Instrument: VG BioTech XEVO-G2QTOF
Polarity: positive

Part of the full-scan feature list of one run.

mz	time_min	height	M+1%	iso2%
449.099	6.54	2.0e2	-	-
565.226	6.54	1.7e2	-	-
565.200	6.54	1.4e2	-	-
171.148	6.54	1.2e2	-	-
565.213	6.55	2.9e2	-	-
139.989	6.55	2.1e2	-	-
449.112	6.55	1.5e2	-	-
223.173	6.55	1.5e2	-	-
188.958	6.55	1.4e2	-	-
154.989	6.55	1.1e2	-	-
128.951	6.55	2.3e2	-	-
130.048	6.55	1.4e2	-	-
90.505	6.58	2.3e2	-	-
111.520	6.58	1.9e2	-	-
94.045	6.58	1.2e2	-	-
156.992	6.58	1.2e2	-	-
141.985	6.58	1.3e2	-	-
316.103	6.59	2.4e2	39	-
503.192	6.59	2.1e2	-	-
130.052	6.59	1.9e2	-	-
510.183	6.60	3.1e2	-	-
324.096	6.60	2.5e2	36	-
186.982	6.60	1.8e2	-	-
568.219	6.62	3.2e2	-	-
475.172	6.62	2.7e2	-	-
450.193	6.62	2.6e2	-	-
556.276	6.62	1.5e2	-	-
544.214	6.63	2.7e2	-	-
530.228	6.63	1.9e2	-	-
551.156	6.63	1.4e2	-	-
544.232	6.63	1.3e2	-	-
535.228	6.64	2.3e2	-	-
287.599	6.64	1.6e2	-	-
431.184	6.64	1.6e2	-	-
837.419	6.65	1.7e2	-	-
334.077	6.65	1.7e2	-	-
837.460	6.65	1.6e2	-	-
324.104	6.66	1.4e2	-	-
535.242	6.66	1.3e2	-	-
184.988	6.67	1.9e2	-	-
293.211	6.67	1.6e2	-	-
674.379	6.67	1.3e2	-	-
565.163	6.67	1.2e2	-	-
160.096	6.68	1.5e2	-	-
90.508	6.69	1.7e2	-	-
837.435	6.69	1.6e2	-	-
171.996	6.69	1.5e2	-	-
142.123	6.69	1.2e2	-	-
295.232	6.69	1.9e2	-	-
188.960	6.69	1.8e2	-	-
169.977	6.72	2.6e2	-	-
128.951	6.72	2.9e2	-	-
153.129	6.72	1.3e2	-	-
186.954	6.73	1.9e2	-	-
139.988	6.73	2.2e2	-	-
171.138	6.73	1.6e2	-	-
541.215	6.73	1.7e2	-	-
154.987	6.73	1.3e2	-	-
495.193	6.74	2.4e2	-	-
541.227	6.74	2.0e2	-	-
503.205	6.74	2.0e2	-	-
197.156	6.74	1.1e2	-	-
184.985	6.74	3.2e2	-	-
130.963	6.74	2.3e2	-	-
110.016	6.75	2.1e2	-	-
111.518	6.75	1.6e2	-	-
586.274	6.75	2.5e2	-	-
169.974	6.75	1.9e2	-	-
90.507	6.75	1.7e2	-	-
158.004	6.76	2.1e2	-	-
111.523	6.76	1.9e2	-	-
579.166	6.76	1.4e2	59	-
128.944	6.76	1.3e2	-	-
481.231	6.76	3.1e2	-	-
112.014	6.77	3.9e2	-	-
527.182	6.77	3.5e2	30	-
537.178	6.77	2.1e2	30	-
190.958	6.77	1.3e2	-	-
148.062	6.77	1.2e2	-	-
113.018	6.77	3.4e2	-	-
131.534	6.77	1.1e2	-	-
510.180	6.78	1.6e2	-	-
544.293	6.78	1.6e2	-	-
516.253	6.78	1.5e2	-	-
128.949	6.78	1.9e2	-	-
449.110	6.78	1.9e2	-	-
544.305	6.78	1.6e2	-	-
148.057	6.78	1.4e2	-	-
527.189	6.79	3.6e2	-	-
528.196	6.79	2.0e2	-	-
130.963	6.79	1.6e2	-	-
171.137	6.79	1.6e2	-	-
169.977	6.79	2.5e2	-	-
171.993	6.79	1.5e2	-	-
516.274	6.79	1.2e2	-	-
295.227	6.79	1.6e2	-	-
493.187	6.79	1.3e2	-	-
186.983	6.79	1.3e2	-	-
211.168	6.79	1.3e2	-	-
558.255	6.79	1.2e2	-	-
449.118	6.79	1.1e2	-	-
158.000	6.80	1.2e2	-	-
111.519	6.80	2.5e2	-	-
421.232	6.80	1.9e2	-	-
558.244	6.80	1.5e2	-	-
544.274	6.80	1.5e2	-	-
186.957	6.81	2.4e2	-	-
153.124	6.81	1.9e2	-	-
110.022	6.82	2.5e2	-	-
537.187	6.82	2.1e2	-	-
609.156	6.82	1.3e2	-	-
188.954	6.82	1.3e2	-	-
102.033	6.82	1.5e2	-	-
449.112	6.82	1.3e2	-	-
510.189	6.82	2.6e2	-	-
223.989	6.82	1.6e2	-	-
135.113	6.82	1.3e2	-	-
923.435	6.82	1.2e2	-	-
171.990	6.82	1.1e2	-	-
421.239	6.83	3.6e2	38	-
586.220	6.83	2.7e2	-	-
163.041	6.83	1.3e2	-	-
922.433	6.83	1.2e2	-	-
421.227	6.83	3.4e2	-	-
567.218	6.83	1.2e2	-	-
293.211	6.83	1.1e2	-	-
90.504	6.83	3.2e2	-	-
295.234	6.83	2.6e2	-	-
182.980	6.83	1.1e2	-	-
566.223	6.84	3.0e2	-	-
155.106	6.84	1.7e2	-	-
112.517	6.84	1.6e2	-	-
109.099	6.84	1.4e2	-	-
90.510	6.84	1.2e2	-	-
607.162	6.85	2.6e2	27	-
393.244	6.85	2.6e2	-	-
128.952	6.85	1.5e2	-	-
439.245	6.85	1.2e2	-	-
188.958	6.85	1.2e2	-	-
421.235	6.85	2.6e2	-	-
112.520	6.85	1.3e2	-	-
509.173	6.86	3.8e2	-	-
140.994	6.86	1.8e2	-	-
501.186	6.86	1.5e2	-	-
211.167	6.87	2.3e2	-	-
295.225	6.87	1.8e2	-	-
110.018	6.90	3.0e2	-	-
198.184	6.90	1.8e2	-	-
149.933	6.90	1.4e2	-	-
102.034	6.90	1.3e2	-	-
533.227	6.90	1.4e2	-	-
441.309	6.91	1.2e2	-	-
689.374	6.91	2.0e2	-	-
190.954	6.91	1.3e2	-	-
689.345	6.91	3.1e2	26	-
181.122	6.91	1.9e2	-	-
285.294	6.91	1.8e2	-	-
171.148	6.91	1.5e2	-	-
441.292	6.92	1.7e2	-	-
672.338	6.92	1.6e2	-	-
533.219	6.92	1.3e2	-	-
186.977	6.92	1.2e2	-	-
110.022	6.92	1.2e2	-	-
185.153	6.92	1.4e2	-	-
154.987	6.92	1.2e2	-	-
251.143	6.92	1.1e2	-	-
158.001	6.93	1.9e2	-	-
188.955	6.93	1.2e2	-	-
158.157	6.93	3.1e2	-	-
169.977	6.93	2.6e2	-	-
671.356	6.93	2.2e2	-	-
91.504	6.93	1.1e2	-	-
142.122	6.93	2.1e2	-	-
111.518	6.93	1.4e2	-	-
253.182	6.93	1.2e2	-	-
184.985	6.94	3.9e2	-	-
111.522	6.95	2.3e2	-	-
90.503	6.95	2.1e2	-	-
211.172	6.95	2.0e2	-	-
223.987	6.95	1.7e2	-	-
156.990	6.95	1.4e2	-	-
130.048	6.95	1.5e2	-	-
112.517	6.95	1.3e2	-	-
188.960	6.96	1.8e2	-	-
533.211	6.96	1.3e2	-	-
182.982	6.96	1.2e2	-	-
183.137	6.96	1.9e2	-	-
449.103	6.96	1.7e2	-	-
102.033	6.96	1.7e2	-	-
199.170	6.96	1.3e2	-	-
171.145	6.97	1.6e2	-	-
113.016	6.97	1.4e2	-	-
171.150	6.97	1.3e2	-	-
195.988	6.97	1.1e2	-	-
163.040	6.98	2.4e2	-	-
160.092	6.98	1.5e2	-	-
228.206	6.98	1.3e2	-	-
186.980	6.98	1.2e2	-	-
153.129	6.98	1.4e2	-	-
130.963	6.99	1.9e2	-	-
